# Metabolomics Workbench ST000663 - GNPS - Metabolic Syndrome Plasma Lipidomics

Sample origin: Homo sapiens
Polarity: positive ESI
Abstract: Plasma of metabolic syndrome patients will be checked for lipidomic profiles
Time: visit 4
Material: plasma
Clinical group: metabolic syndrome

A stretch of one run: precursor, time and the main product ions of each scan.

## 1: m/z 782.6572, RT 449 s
184.0729 100
236.2372 4
262.2546 13
264.2678 5
584.5798 13
599.4952 6
602.5876 36
641.5710 9
723.4860 13
764.6376 78

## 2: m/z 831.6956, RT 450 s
184.0728 24
185.0757 1
772.6137 1
773.6486 15
813.6746 1
829.0276 1
831.6896 100

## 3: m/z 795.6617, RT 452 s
184.0734 10
612.5687 51
736.5587 100

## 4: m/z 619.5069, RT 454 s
229.1746 1
241.0870 1
297.1483 19
299.1620 1
311.2554 1
353.2115 2
395.2646 2
413.3360 1
414.3524 2
489.3757 1
507.3834 2
535.4446 1
562.4374 3
563.4251 3
563.4493 18
591.5034 3
617.5337 1
619.5074 100

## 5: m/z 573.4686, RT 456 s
59.0631 42
59.0752 8
141.0699 11
142.0703 3
142.0789 5
299.2511 5
314.2777 14
327.2872 7
538.4897 41
573.4632 100

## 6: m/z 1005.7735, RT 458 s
413.2650 31
613.5187 1
615.4924 100
709.5632 2
1005.7711 33

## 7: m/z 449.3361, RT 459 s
59.0644 51
162.9435 4
410.3000 26
449.3361 100

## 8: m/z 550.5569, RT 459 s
137.1484 1
207.0302 6
221.0907 17
266.2813 20
266.2921 16
284.2917 5
369.1242 3
532.5434 30
550.5534 100

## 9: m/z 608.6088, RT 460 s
383.1272 59
440.2022 63
496.2570 58
496.2793 100
608.6067 18

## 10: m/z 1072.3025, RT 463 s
223.0607 1
266.9984 1
268.9767 1
281.0535 3
295.1060 1
297.0894 1
299.0611 1
324.9873 1
341.0200 4
355.0681 15
359.0295 1
363.8861 1
369.1291 1
371.0999 16
415.0506 2
429.0883 8
445.1212 10
503.1087 7
519.1436 3
664.4540 1
814.6971 1
1021.2238 3
1037.2668 9
1037.3126 1
1072.3029 100

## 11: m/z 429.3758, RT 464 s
71.0876 3
165.0922 46
383.3347 29
429.3742 100

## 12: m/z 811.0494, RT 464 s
184.0731 20
626.5773 7
627.5859 59
750.5803 8
751.5754 100

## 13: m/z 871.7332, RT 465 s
184.0727 16
811.6530 2
813.6804 100
871.7326 12

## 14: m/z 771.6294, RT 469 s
184.0730 4
185.0735 2
264.2650 10
489.3963 1
610.6287 2
612.6010 26
612.6369 1
630.6151 100
753.6025 5
753.6304 5
771.6325 97

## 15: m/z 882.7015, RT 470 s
184.0737 11
824.6492 100
824.7075 1
830.6436 1
882.6958 14

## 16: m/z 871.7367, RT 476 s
184.0734 16
790.5944 1
811.6599 3
813.6787 100
871.7361 13

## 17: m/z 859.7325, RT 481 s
184.0739 23
313.2755 1
617.5051 1
758.5625 1
783.6747 1
801.6802 100
841.6996 1
859.7235 31

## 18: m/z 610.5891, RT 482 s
59.0630 2
59.0676 7
313.3035 5
355.0653 33
355.0802 100
400.9942 18
575.5025 88

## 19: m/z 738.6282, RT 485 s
81.0716 1
155.1019 2
237.2141 1
339.2885 2
340.2870 2
348.3236 3
369.3528 7
439.3045 2
439.3321 7
439.3483 6
451.3434 1
453.3515 2
465.3150 1
465.3566 37
467.3707 23
471.4013 1
479.3665 2
493.3867 11
549.4892 27
577.5146 3
605.5366 3
634.4808 1
670.4972 2
678.4627 3
678.5110 4
703.5709 2
721.5987 1
738.6209 100

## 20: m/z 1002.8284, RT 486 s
113.1325 2
149.0233 12
167.0340 4
261.1484 4
279.1581 8
313.2712 10
339.2894 7
391.2827 100
408.3072 3
577.5153 66
595.5330 5
612.5526 43
617.5143 1
1002.8261 12

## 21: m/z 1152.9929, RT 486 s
143.0144 3
329.2158 17
339.2911 7
356.0743 3
369.3495 25
372.0999 2
515.4108 100
524.3954 2
532.3893 3
532.4385 73
541.4529 2
558.4811 11
558.4976 3
558.5320 1
577.5198 11
603.5344 8
612.2177 2
612.5317 1
612.5618 10
638.5583 17
639.5960 1
842.1556 7
842.6082 2
842.6286 1
842.6851 3
1050.5775 1
1050.6008 5
1152.9766 16

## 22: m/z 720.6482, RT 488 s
100.1138 28
149.0215 2
184.0756 6
313.1331 2
313.1487 3
321.2100 22
322.2127 17
322.2314 3
327.2965 2
330.2200 2
330.2656 3
339.2178 6
339.2319 2
340.2230 4
391.2835 4
395.2401 3
399.3271 2
575.5079 2
579.5333 45
600.4716 2
603.5830 2
604.4968 2
621.6064 2
659.4573 2
659.4883 5
660.4930 66
702.5965 2
720.6470 100

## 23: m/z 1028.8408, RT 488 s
113.1323 2
149.0235 11
167.0337 4
261.1491 3
279.1587 6
337.2712 2
339.2888 37
341.3055 2
391.2835 86
408.3108 2
603.5291 100
621.5418 12
638.5688 100
1028.8381 17

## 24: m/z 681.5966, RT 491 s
59.0633 8
60.0620 1
339.2812 3
439.2089 2
440.2018 6
495.2662 7
496.2694 24
552.3303 27
607.4058 9
608.3826 15
608.4070 7
662.3449 1
664.4503 100

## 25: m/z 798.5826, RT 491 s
113.1364 1
149.0242 8
167.0328 3
184.0685 2
250.2567 3
252.2672 5
261.1519 2
264.2679 28
279.1593 2
282.2776 2
354.3679 1
391.2863 31
588.6097 5
600.6088 20
602.6369 2
618.6171 45
636.6075 3
636.6329 5
636.6599 1
759.5678 1
780.5727 2
780.6682 100
783.5628 1
798.5799 5

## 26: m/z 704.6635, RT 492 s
59.0629 13
59.0729 2
184.0725 20
185.0779 5
262.2541 1
414.2946 2
610.5894 1
610.6041 2
628.6036 3
646.5970 1
687.5746 2
704.6614 100

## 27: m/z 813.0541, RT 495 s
124.9978 2
184.0734 100
185.0761 8
264.2718 5
265.2704 3
467.3784 2
479.3658 2
493.3873 2
614.6176 2
631.6557 3
632.6234 12
632.6464 7
650.6177 2
650.6451 10
671.6057 2
671.6287 3
777.6528 6
782.5042 2
782.9958 4
794.6786 15
809.6068 2
810.0303 2

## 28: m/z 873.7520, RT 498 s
184.0728 15
786.6012 3
814.5988 2
815.6938 100
873.7501 15

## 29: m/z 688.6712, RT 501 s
59.0635 10
267.2005 1
337.2778 2
341.3076 15
387.3044 2
425.3294 1
433.0879 3
630.6198 3
653.5499 11
671.5615 6
688.6621 100

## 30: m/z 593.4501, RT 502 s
225.1107 11
267.2856 2
326.3658 4
427.3221 3
575.5888 5
593.4529 100

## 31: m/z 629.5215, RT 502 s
59.0611 12
266.9915 3
355.2762 4
356.2811 7
371.1037 1
383.3232 11
384.3169 3
524.4839 8
629.5266 100

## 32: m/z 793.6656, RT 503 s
59.0635 2
184.0689 7
493.3918 16
494.3880 14
576.5013 6
578.5282 6
603.5230 6
604.5314 7
733.5534 2
733.5840 13
793.6682 100

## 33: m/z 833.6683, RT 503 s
59.0640 42
146.9774 6
184.0722 62
185.0721 10
186.0772 7
356.0707 37
554.3254 47
619.5130 25
650.5013 25
650.5248 13
650.5914 89
773.5058 41
829.7164 100

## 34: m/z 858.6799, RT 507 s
184.0774 9
185.0753 1
186.0784 2
261.1116 1
474.3659 2
523.4699 1
599.5004 1
602.3061 1
633.6300 1
645.5422 1
670.6244 6
754.3947 3
754.5400 1
775.5134 1
775.5410 1
793.5568 3
795.6891 1
798.4413 1
798.5800 1
798.6598 1
799.4985 3
816.5304 3
823.6263 3
851.6953 1
858.6890 100

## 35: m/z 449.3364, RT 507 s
59.0633 99
61.0365 2
449.3383 100

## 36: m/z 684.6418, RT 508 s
59.0636 2
60.0465 1
88.1134 6
135.0638 3
177.1086 8
207.0709 2
221.0922 4
264.2689 24
269.1425 3
282.2756 10
341.0139 13
343.1616 2
355.0738 3
369.3587 2
402.2759 4
429.0653 3
429.0817 9
648.6187 19
648.6537 5
666.6111 5
666.6422 22
666.6724 1
667.2791 9
667.3110 3
667.4890 5
684.6439 100

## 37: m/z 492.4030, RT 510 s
60.0822 1
102.1282 100
153.0749 2
307.1066 5
307.1240 5
363.1861 33
369.0199 7
419.2341 19
457.1769 8
475.2983 21
492.4079 23

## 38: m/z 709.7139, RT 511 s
59.0628 1
88.1132 30
252.2687 1
264.2669 8
264.2990 1
282.2789 4
574.5995 1
586.5825 1
604.5969 28
619.5195 2
622.6072 10
622.6279 1
630.6311 2
632.5340 1
632.6226 2
633.6171 2
706.6370 1
709.7159 100

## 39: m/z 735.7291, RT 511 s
88.1133 30
113.0697 1
264.2653 6
282.2815 1
419.3005 1
437.3047 1
504.3317 1
600.6052 1
612.6071 3
630.6170 24
630.6589 1
648.6019 1
648.6255 9
648.6686 1
673.5995 1
733.3814 1
735.7321 100

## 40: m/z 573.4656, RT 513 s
59.0625 43
182.1916 5
573.4689 100

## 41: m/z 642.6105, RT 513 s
313.2734 8
339.2873 6
340.2932 9
341.3008 10
342.3082 9
343.3067 4
369.3355 11
383.3099 2
537.4777 2
605.5447 3
606.5511 5
606.5769 1
607.5552 100
625.5626 4
628.6246 2
642.6009 28

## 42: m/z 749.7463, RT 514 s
88.1129 3
88.1242 1
100.1135 2
102.1299 41
265.2716 1
430.3386 10
448.3488 2
450.3680 4
579.5379 10
614.6027 2
630.6006 2
632.6057 8
632.6312 4
648.6306 3
689.5417 4
696.5070 7
749.7479 100

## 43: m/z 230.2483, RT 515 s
91.0642 3
149.1325 13
230.2456 100

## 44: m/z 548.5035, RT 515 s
88.1121 3
102.1243 1
107.0505 30
149.0617 54
163.1164 1
167.0676 33
219.1708 5
419.3482 76
419.3649 12
419.3764 14
451.3662 7
468.3800 15
468.4052 8
475.4090 100
489.2450 10
507.2782 3
531.4131 15
531.4603 3
548.5094 75

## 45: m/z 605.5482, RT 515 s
215.1249 2
236.2407 5
237.2438 8
254.2457 2
264.2666 5
279.1055 1
335.1739 8
605.5466 100

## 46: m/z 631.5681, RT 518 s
250.2525 6
251.2513 7
262.2522 100
263.2547 65
264.2669 13
265.2670 4
265.2784 8
280.2587 18
280.2716 9
281.2670 5
282.2750 6
353.2328 5
429.3672 24
601.6213 9
606.6001 16
613.6153 46
614.4427 9
629.5894 9
631.5740 16

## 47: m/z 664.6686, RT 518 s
59.0622 14
266.2918 2
267.2874 1
278.2860 14
279.2863 19
279.3158 1
280.2894 8
296.2935 4
297.2981 4
440.2025 2
496.2666 2
551.3096 1
552.3336 4
577.4074 1
577.4260 1
608.3930 1
628.6326 10
629.5122 1
629.5459 3
629.5689 2
644.6443 1
645.6250 4
646.5556 1
646.6385 67
647.5355 3
647.5600 1
647.6613 1
664.6671 100

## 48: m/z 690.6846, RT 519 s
59.0639 16
337.2832 1
369.3399 4
632.6229 6
632.6547 3
655.5626 1
673.4984 2
688.4714 1
690.6840 100

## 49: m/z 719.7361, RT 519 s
88.1128 51
88.9353 1
88.9679 1
184.0724 2
266.2860 7
284.2979 2
347.2833 2
614.6074 8
632.6275 29
632.6777 4
633.6318 5
701.6230 3
702.5001 2
719.7379 100

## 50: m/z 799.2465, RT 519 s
59.0636 17
149.0227 24
184.0745 9
279.1554 10
391.2781 58
391.3074 9
497.3837 3
499.3884 23
524.3929 32
525.4061 18
578.5123 17
579.5459 53
749.6148 13
790.5419 26
799.2495 100

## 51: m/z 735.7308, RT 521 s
88.1139 30
102.1269 2
184.0732 3
262.2517 2
264.2701 14
280.2517 1
282.2718 4
418.3254 2
418.3408 5
419.3371 5
437.3416 4
437.3682 2
588.6181 3
600.6007 4
618.6107 70
630.6200 25
632.6477 3
636.6198 9
636.6489 7
644.6412 7
648.6256 1
675.5828 5
700.6042 6
735.7365 100
